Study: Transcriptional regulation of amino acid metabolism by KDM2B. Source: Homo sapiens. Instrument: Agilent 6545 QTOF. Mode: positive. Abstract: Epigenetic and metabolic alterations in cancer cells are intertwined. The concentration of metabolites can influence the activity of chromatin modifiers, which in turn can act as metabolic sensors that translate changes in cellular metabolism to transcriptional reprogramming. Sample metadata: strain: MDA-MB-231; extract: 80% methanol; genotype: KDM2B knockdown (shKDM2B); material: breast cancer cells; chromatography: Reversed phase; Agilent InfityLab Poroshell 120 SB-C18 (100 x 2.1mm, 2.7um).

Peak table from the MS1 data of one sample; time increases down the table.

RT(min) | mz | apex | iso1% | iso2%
1.30 | 176.040 | 7.3e5 | - | -
1.30 | 181.033 | 5.2e5 | - | -
1.30 | 212.017 | 3.9e5 | - | -
1.30 | 750.027 | 3.2e5 | - | -
1.30 | 262.102 | 2.5e5 | - | -
1.30 | 514.678 | 1.6e5 | - | -
1.30 | 343.106 | 1.6e5 | - | -
1.31 | 332.094 | 1.5e6 | 11 | -
1.31 | 511.095 | 4.7e5 | - | -
1.31 | 257.073 | 4.6e5 | - | -
1.31 | 494.740 | 3.0e5 | - | -
1.31 | 227.063 | 2.7e5 | - | -
1.31 | 353.165 | 2.0e5 | - | -
1.31 | 412.035 | 1.9e5 | - | -
1.31 | 371.369 | 1.9e5 | - | -
1.31 | 472.694 | 1.8e5 | - | -
1.31 | 913.949 | 1.7e5 | - | -
1.32 | 354.076 | 4.8e5 | - | -
1.32 | 302.037 | 4.5e5 | - | -
1.32 | 398.760 | 3.9e5 | - | -
1.32 | 271.040 | 3.7e5 | - | -
1.32 | 246.133 | 3.6e5 | - | -
1.32 | 173.042 | 3.4e5 | - | -
1.32 | 212.953 | 3.4e5 | - | -
1.32 | 98.060 | 3.1e5 | - | -
1.32 | 364.037 | 3.0e5 | - | -
1.32 | 315.969 | 2.2e5 | - | -
1.32 | 207.058 | 1.9e5 | - | -
1.32 | 395.405 | 1.8e5 | - | -
1.32 | 275.951 | 1.7e5 | - | -
1.33 | 141.065 | 8.5e5 | - | -
1.33 | 163.976 | 8.1e5 | - | -
1.33 | 222.097 | 7.5e5 | - | -
1.33 | 181.987 | 3.1e5 | - | -
1.33 | 217.992 | 2.8e5 | - | -
1.33 | 253.969 | 2.8e5 | - | -
1.33 | 342.971 | 2.6e5 | - | -
1.33 | 447.988 | 2.5e5 | - | -
1.33 | 277.948 | 1.7e5 | - | -
1.34 | 223.012 | 7.7e5 | - | -
1.34 | 298.100 | 4.2e5 | - | -
1.34 | 196.073 | 3.7e5 | - | -
1.34 | 228.021 | 3.0e5 | - | -
1.34 | 290.875 | 2.6e5 | - | -
1.34 | 280.970 | 2.5e5 | - | -
1.34 | 458.716 | 2.0e5 | - | -
1.35 | 276.119 | 1.2e6 | - | -
1.35 | 167.031 | 9.6e5 | - | -
1.35 | 209.059 | 9.4e5 | - | -
1.35 | 427.094 | 8.5e5 | 22 | -
1.35 | 186.073 | 6.4e5 | - | -
1.35 | 337.160 | 6.2e5 | - | -
1.35 | 218.919 | 5.1e5 | - | -
1.35 | 193.131 | 4.5e5 | - | -
1.35 | 448.973 | 4.3e5 | - | -
1.35 | 264.852 | 4.2e5 | - | -
1.35 | 449.076 | 4.0e5 | - | -
1.35 | 266.849 | 3.8e5 | - | -
1.35 | 134.996 | 3.0e5 | - | -
1.35 | 324.808 | 2.2e5 | - | -
1.35 | 232.917 | 2.1e5 | - | -
1.35 | 471.058 | 2.1e5 | - | -
1.35 | 633.007 | 2.1e5 | - | -
1.35 | 307.050 | 1.9e5 | - | -
1.35 | 441.297 | 1.8e5 | - | -
1.35 | 849.905 | 1.7e5 | - | -
1.36 | 263.087 | 1.1e6 | - | -
1.36 | 158.964 | 9.8e5 | - | -
1.36 | 219.097 | 9.7e5 | - | -
1.36 | 731.991 | 8.6e5 | 17 | 36
1.36 | 226.951 | 6.8e5 | - | -
1.36 | 772.011 | 6.2e5 | 20 | -
1.36 | 793.993 | 5.9e5 | - | -
1.36 | 393.052 | 5.5e5 | - | -
1.36 | 285.069 | 4.9e5 | - | -
1.36 | 351.067 | 4.9e5 | - | -
1.36 | 172.003 | 4.6e5 | - | -
1.36 | 789.951 | 3.8e5 | - | -
1.36 | 611.026 | 3.7e5 | - | -
1.36 | 668.025 | 3.3e5 | - | -
1.36 | 241.079 | 3.3e5 | - | -
1.36 | 589.043 | 3.2e5 | - | -
1.36 | 470.954 | 2.9e5 | - | -
1.36 | 690.007 | 2.5e5 | - | -
1.36 | 791.948 | 2.3e5 | - | -
1.36 | 851.949 | 2.2e5 | - | -
1.36 | 652.554 | 2.1e5 | - | -
1.36 | 742.021 | 2.1e5 | - | -
1.36 | 455.053 | 1.8e5 | - | -
1.36 | 167.971 | 1.7e5 | - | -
1.36 | 395.050 | 1.7e5 | - | -
1.36 | 646.043 | 1.6e5 | - | -
1.37 | 330.138 | 1.5e6 | - | -
1.37 | 625.115 | 4.1e5 | 24 | -
1.37 | 384.149 | 3.5e5 | - | -
1.37 | 663.042 | 3.2e5 | - | -
1.37 | 295.102 | 1.9e5 | - | -
1.37 | 527.157 | 1.9e5 | - | -
1.37 | 178.071 | 1.9e5 | - | -
1.37 | 423.064 | 1.6e5 | - | -
1.39 | 189.073 | 7.5e5 | - | -
1.39 | 360.149 | 4.9e5 | - | -
1.39 | 595.930 | 3.8e5 | - | -
1.39 | 190.118 | 2.9e5 | - | -
1.40 | 246.090 | 8.6e5 | - | -
1.40 | 286.104 | 3.6e5 | - | -
1.40 | 730.238 | 3.4e5 | 33 | -
1.40 | 254.607 | 2.6e5 | - | -
1.40 | 613.942 | 2.4e5 | - | -
1.40 | 573.015 | 1.6e5 | - | -
1.41 | 255.097 | 1.6e6 | 12 | -
1.41 | 608.087 | 1.4e6 | 20 | 5
1.41 | 215.046 | 1.3e6 | - | -
1.41 | 179.128 | 1.3e6 | 17 | -
1.41 | 173.092 | 1.2e6 | - | -
1.41 | 249.107 | 1.2e6 | - | -
1.41 | 238.037 | 1.0e6 | - | -
1.41 | 549.970 | 9.5e5 | 12 | -
1.41 | 172.120 | 9.4e5 | 18 | -
1.41 | 242.077 | 9.3e5 | - | -
1.41 | 264.137 | 8.6e5 | - | -
1.41 | 877.049 | 8.2e5 | - | -
1.41 | 357.249 | 8.0e5 | 21 | -
1.41 | 222.997 | 7.7e5 | - | -
1.41 | 855.065 | 7.5e5 | - | -
1.41 | 569.978 | 7.1e5 | 20 | -
1.41 | 228.097 | 7.1e5 | - | -
1.41 | 216.029 | 7.1e5 | - | -
1.41 | 560.080 | 6.9e5 | 19 | -
1.41 | 299.084 | 6.6e5 | - | -
1.41 | 231.097 | 6.3e5 | - | -
1.41 | 343.233 | 5.4e5 | 17 | -
1.41 | 368.022 | 5.2e5 | - | -
1.41 | 139.086 | 5.1e5 | - | -
1.41 | 314.084 | 5.0e5 | - | -
1.41 | 333.176 | 4.9e5 | - | -
1.41 | 210.043 | 4.9e5 | - | -
1.41 | 473.119 | 4.9e5 | - | -
1.41 | 546.203 | 4.9e5 | 24 | -
1.41 | 599.948 | 4.6e5 | - | -
1.41 | 899.028 | 4.5e5 | 29 | -
1.41 | 259.092 | 4.5e5 | - | -
1.41 | 176.091 | 4.4e5 | - | -
1.41 | 582.059 | 4.3e5 | - | -
1.41 | 591.960 | 4.2e5 | - | -
1.41 | 594.993 | 4.1e5 | - | -
1.41 | 232.025 | 3.8e5 | - | -
1.41 | 320.108 | 3.4e5 | - | -
1.41 | 274.187 | 3.4e5 | - | -
1.41 | 422.035 | 3.3e5 | - | -
1.41 | 363.187 | 3.3e5 | - | -
1.41 | 935.031 | 2.4e5 | - | -
1.41 | 629.937 | 2.3e5 | - | -
1.41 | 220.070 | 2.3e5 | - | -
1.41 | 151.625 | 2.2e5 | - | -
1.41 | 562.027 | 2.2e5 | - | -
1.41 | 405.009 | 2.1e5 | - | -
1.41 | 571.952 | 2.1e5 | - | -
1.41 | 271.089 | 2.0e5 | - | -
1.41 | 921.011 | 2.0e5 | - | -
1.41 | 216.631 | 1.9e5 | - | -
1.41 | 773.070 | 1.9e5 | - | -
1.41 | 495.101 | 1.8e5 | - | -
1.41 | 516.010 | 1.7e5 | - | -
1.41 | 958.984 | 1.7e5 | - | -
1.41 | 350.118 | 1.7e5 | - | -
1.41 | 301.051 | 1.7e5 | - | -
1.41 | 359.156 | 1.6e5 | - | -
1.41 | 1057.098 | 1.6e5 | - | -
1.41 | 498.000 | 1.6e5 | - | -
1.42 | 526.953 | 6.4e5 | 28 | -
1.42 | 547.996 | 5.1e5 | - | -
1.42 | 957.011 | 3.9e5 | 30 | -
1.42 | 257.073 | 3.9e5 | - | -
1.42 | 378.114 | 3.5e5 | - | -
1.42 | 197.089 | 3.1e5 | - | -
1.42 | 978.996 | 2.4e5 | - | -
1.42 | 217.118 | 2.3e5 | - | -
1.42 | 302.243 | 2.3e5 | - | -
1.42 | 893.045 | 1.9e5 | - | -
1.42 | 232.128 | 1.9e5 | - | -
1.42 | 871.057 | 1.8e5 | - | -
1.42 | 621.929 | 1.6e5 | - | -
1.43 | 744.081 | 6.0e5 | 25 | -
1.43 | 372.545 | 4.6e5 | - | -
1.43 | 628.004 | 3.7e5 | - | -
1.43 | 606.022 | 3.4e5 | - | -
1.43 | 250.085 | 3.2e5 | - | -
1.43 | 649.942 | 2.9e5 | - | -
1.43 | 135.080 | 2.5e5 | - | -
1.43 | 319.017 | 2.3e5 | - | -
1.43 | 244.979 | 2.0e5 | - | -
1.43 | 665.982 | 1.9e5 | - | -
1.43 | 177.050 | 1.7e5 | - | -
1.44 | 487.995 | 1.2e6 | 14 | -
1.44 | 280.138 | 1.1e6 | 14 | -
1.44 | 573.947 | 8.8e5 | 10 | -
1.44 | 334.996 | 7.4e5 | - | -
1.44 | 293.170 | 6.2e5 | 10 | -
1.44 | 320.932 | 5.0e5 | - | -
1.44 | 152.055 | 4.7e5 | - | -
1.44 | 194.966 | 4.6e5 | - | -
1.44 | 172.984 | 4.5e5 | - | -
1.44 | 426.991 | 4.5e5 | - | -
1.44 | 356.977 | 4.4e5 | - | -
1.44 | 467.136 | 4.2e5 | 18 | -
1.44 | 342.069 | 4.2e5 | - | -
1.44 | 565.965 | 4.1e5 | - | -
1.44 | 509.976 | 3.3e5 | - | -
1.44 | 487.115 | 3.3e5 | - | -
1.44 | 766.064 | 3.2e5 | 22 | -
1.44 | 671.923 | 2.2e5 | 23 | -
1.44 | 313.013 | 1.9e5 | - | -
1.44 | 567.938 | 1.9e5 | - | -
1.44 | 593.962 | 1.9e5 | - | -
1.44 | 503.027 | 1.8e5 | - | -
1.44 | 462.181 | 1.8e5 | - | -
1.44 | 484.116 | 1.7e5 | - | -
1.44 | 618.872 | 1.7e5 | - | -
1.44 | 707.969 | 1.6e5 | - | -
1.45 | 369.007 | 1.3e6 | 10 | -
1.45 | 245.113 | 1.0e6 | - | -
1.45 | 298.951 | 9.2e5 | - | -
1.45 | 258.932 | 7.6e5 | - | -
1.45 | 144.065 | 5.7e5 | - | -
1.45 | 276.969 | 4.3e5 | - | -
1.45 | 236.950 | 4.0e5 | - | -
1.45 | 203.223 | 3.1e5 | - | -
1.45 | 260.930 | 2.7e5 | - | -
1.45 | 268.961 | 2.0e5 | - | -
1.45 | 200.139 | 1.8e5 | - | -
1.45 | 125.071 | 1.5e5 | - | -
1.45 | 238.948 | 1.5e5 | - | -
1.46 | 316.891 | 2.1e5 | - | -
1.46 | 224.128 | 1.7e5 | - | -
1.48 | 112.051 | 9.0e5 | - | -
1.48 | 205.118 | 8.8e5 | - | -
1.48 | 290.000 | 1.9e5 | - | -
1.48 | 219.026 | 1.8e5 | - | -
1.49 | 106.050 | 1.5e6 | - | -
1.49 | 114.066 | 1.4e6 | - | -
1.49 | 484.275 | 1.2e6 | 24 | 4
1.49 | 198.097 | 9.7e5 | - | -
1.49 | 156.102 | 5.3e5 | - | -
1.49 | 252.101 | 4.9e5 | - | -
1.49 | 249.982 | 2.9e5 | - | -
1.49 | 129.054 | 2.8e5 | - | -
1.49 | 256.820 | 2.1e5 | - | -
1.49 | 311.982 | 1.7e5 | - | -
1.49 | 505.973 | 1.5e5 | - | -
1.50 | 235.996 | 5.9e5 | - | -
1.50 | 230.009 | 5.6e5 | - | -
1.50 | 237.053 | 2.8e5 | - | -
1.50 | 257.978 | 2.6e5 | - | -
1.51 | 217.068 | 1.2e6 | - | -
1.51 | 606.918 | 1.2e6 | - | -
1.51 | 208.027 | 9.0e5 | - | -
1.51 | 212.112 | 5.8e5 | - | -
1.51 | 310.052 | 4.7e5 | - | -
1.51 | 227.063 | 4.2e5 | - | -
1.51 | 134.996 | 3.4e5 | - | -
1.51 | 592.940 | 1.8e5 | - | -
1.51 | 628.901 | 1.8e5 | 25 | -
1.51 | 95.086 | 1.6e5 | - | -
1.52 | 254.589 | 9.4e5 | - | -
1.52 | 150.968 | 6.5e5 | - | -
1.52 | 508.170 | 5.6e5 | 22 | -
1.52 | 172.152 | 3.6e5 | - | -
1.52 | 197.053 | 2.4e5 | - | -
1.52 | 530.152 | 2.1e5 | - | -
1.52 | 218.054 | 1.9e5 | - | -
1.52 | 89.079 | 1.7e5 | - | -
1.52 | 483.991 | 1.7e5 | - | -
1.52 | 175.985 | 1.7e5 | - | -
1.52 | 623.946 | 1.5e5 | - | -
1.53 | 196.073 | 1.1e6 | - | -
1.53 | 468.029 | 7.1e5 | - | -
1.53 | 490.011 | 5.3e5 | 15 | -
1.53 | 155.042 | 4.1e5 | - | -
1.53 | 173.092 | 3.3e5 | - | -
1.53 | 149.961 | 3.1e5 | - | -
1.53 | 511.993 | 3.1e5 | - | -
1.53 | 460.021 | 2.9e5 | - | -
1.53 | 288.195 | 2.6e5 | 26 | -
1.53 | 111.044 | 2.5e5 | - | -
1.53 | 408.007 | 1.8e5 | - | -
1.53 | 167.971 | 1.7e5 | - | -
1.53 | 344.088 | 1.7e5 | - | -
1.53 | 451.989 | 1.5e5 | - | -
1.55 | 226.104 | 1.5e6 | - | -
1.55 | 695.132 | 8.2e5 | 24 | -
1.55 | 322.106 | 5.7e5 | - | -
1.55 | 717.116 | 4.9e5 | 29 | -
1.55 | 245.076 | 4.8e5 | - | -
1.55 | 246.144 | 3.5e5 | - | -
1.55 | 386.025 | 3.4e5 | - | -
1.55 | 260.196 | 3.2e5 | - | -
1.55 | 87.081 | 2.8e5 | - | -
1.55 | 251.069 | 2.4e5 | - | -
1.55 | 739.097 | 2.2e5 | - | -
1.55 | 130.602 | 2.0e5 | - | -
1.55 | 235.634 | 1.8e5 | - | -
1.56 | 233.112 | 1.4e6 | 8 | -
1.56 | 590.090 | 4.4e5 | - | -
1.56 | 267.058 | 4.1e5 | - | -
1.56 | 269.283 | 2.4e5 | - | -
1.56 | 309.111 | 1.8e5 | - | -
1.56 | 531.094 | 1.5e5 | - | -
1.56 | 634.052 | 1.5e5 | - | -
1.56 | 267.267 | 1.5e5 | - | -
1.57 | 134.081 | 1.2e6 | - | -
1.57 | 190.992 | 7.5e5 | - | -
1.57 | 132.958 | 6.8e5 | - | -
1.57 | 156.063 | 5.9e5 | - | -
1.57 | 257.147 | 5.4e5 | - | -
1.57 | 220.008 | 4.7e5 | - | -
1.57 | 230.113 | 4.5e5 | 24 | -
1.57 | 282.008 | 3.4e5 | - | -
1.57 | 625.082 | 3.2e5 | - | -
1.57 | 396.023 | 3.1e5 | - | -
1.57 | 298.024 | 2.7e5 | - | -
1.57 | 607.922 | 2.4e5 | - | -
1.57 | 612.071 | 2.3e5 | - | -
1.57 | 113.060 | 1.8e5 | - | -
1.57 | 677.994 | 1.7e5 | - | -
1.57 | 255.095 | 1.6e5 | - | -
1.57 | 412.041 | 1.5e5 | - | -
1.58 | 374.042 | 1.4e6 | - | -
1.58 | 360.083 | 1.0e6 | - | -
1.58 | 301.110 | 4.5e5 | - | -
1.58 | 376.038 | 4.4e5 | - | -
1.58 | 351.096 | 2.4e5 | - | -
1.58 | 455.143 | 1.9e5 | - | -
1.58 | 222.005 | 1.7e5 | - | -
1.59 | 219.134 | 7.7e5 | 14 | -
1.59 | 126.055 | 3.0e5 | - | -
1.59 | 441.110 | 1.6e5 | - | -
1.60 | 148.096 | 1.4e6 | - | -
1.60 | 163.976 | 1.3e6 | - | -
1.60 | 386.046 | 7.9e5 | - | -
1.60 | 227.042 | 3.8e5 | - | -
1.61 | 708.077 | 1.3e6 | - | -
1.61 | 414.420 | 9.3e5 | - | -
1.61 | 178.086 | 6.5e5 | - | -
1.61 | 696.140 | 2.4e5 | - | -
1.63 | 139.050 | 1.5e6 | - | -
1.63 | 228.097 | 1.1e6 | - | -
1.63 | 150.055 | 8.3e5 | - | -
1.63 | 828.647 | 6.6e5 | 75 | -
1.63 | 158.117 | 6.3e5 | - | -
1.63 | 542.068 | 2.7e5 | - | -
1.64 | 993.180 | 1.1e6 | 44 | -
1.64 | 354.095 | 8.4e5 | - | -
1.64 | 671.148 | 6.0e5 | - | -
1.64 | 804.176 | 4.1e5 | - | -
1.64 | 513.063 | 3.2e5 | - | -
1.65 | 346.045 | 1.4e6 | - | -
1.65 | 361.001 | 3.1e5 | - | -
1.65 | 957.718 | 2.1e5 | 104 | -
1.65 | 246.133 | 1.6e5 | - | -
1.66 | 946.726 | 8.1e5 | 82 | -
1.66 | 1075.797 | 6.7e5 | 106 | -
1.66 | 1100.269 | 5.5e5 | 111 | -
1.66 | 307.101 | 5.2e5 | - | -
1.66 | 142.032 | 4.6e5 | - | -
1.66 | 322.070 | 3.7e5 | - | -
1.66 | 129.054 | 3.4e5 | - | -
1.66 | 540.159 | 2.9e5 | - | -
1.66 | 356.074 | 2.8e5 | - | -
1.66 | 1086.788 | 2.6e5 | 117 | -
1.66 | 131.089 | 2.6e5 | - | -
1.66 | 583.202 | 2.5e5 | - | -
1.66 | 491.156 | 2.2e5 | - | -
1.66 | 95.086 | 2.1e5 | - | -
1.66 | 181.044 | 1.8e5 | - | -
1.67 | 645.148 | 9.0e5 | 29 | -
1.67 | 647.164 | 8.9e5 | - | -
1.67 | 245.058 | 6.2e5 | - | -
1.67 | 321.086 | 4.7e5 | - | -
1.67 | 274.104 | 4.2e5 | - | -
1.67 | 613.211 | 3.1e5 | - | -
1.67 | 173.091 | 2.9e5 | - | -
1.67 | 631.168 | 2.5e5 | - | -
1.67 | 952.230 | 2.4e5 | - | -
1.67 | 191.146 | 2.3e5 | - | -
1.67 | 505.077 | 1.8e5 | - | -
1.67 | 189.956 | 1.8e5 | - | -
1.67 | 735.119 | 1.7e5 | - | -
1.68 | 254.589 | 7.1e5 | - | -
1.68 | 247.140 | 5.1e5 | - | -
1.68 | 669.091 | 4.0e5 | - | -
1.68 | 304.113 | 1.9e5 | - | -
1.69 | 113.021 | 7.4e5 | - | -
1.69 | 288.202 | 5.4e5 | - | -
1.69 | 944.237 | 5.1e5 | 57 | -
1.69 | 650.944 | 4.0e5 | - | -
1.69 | 867.998 | 2.4e5 | - | -
1.70 | 251.069 | 1.5e6 | - | -
1.70 | 205.064 | 1.4e6 | - | -
1.70 | 190.963 | 7.9e5 | - | -
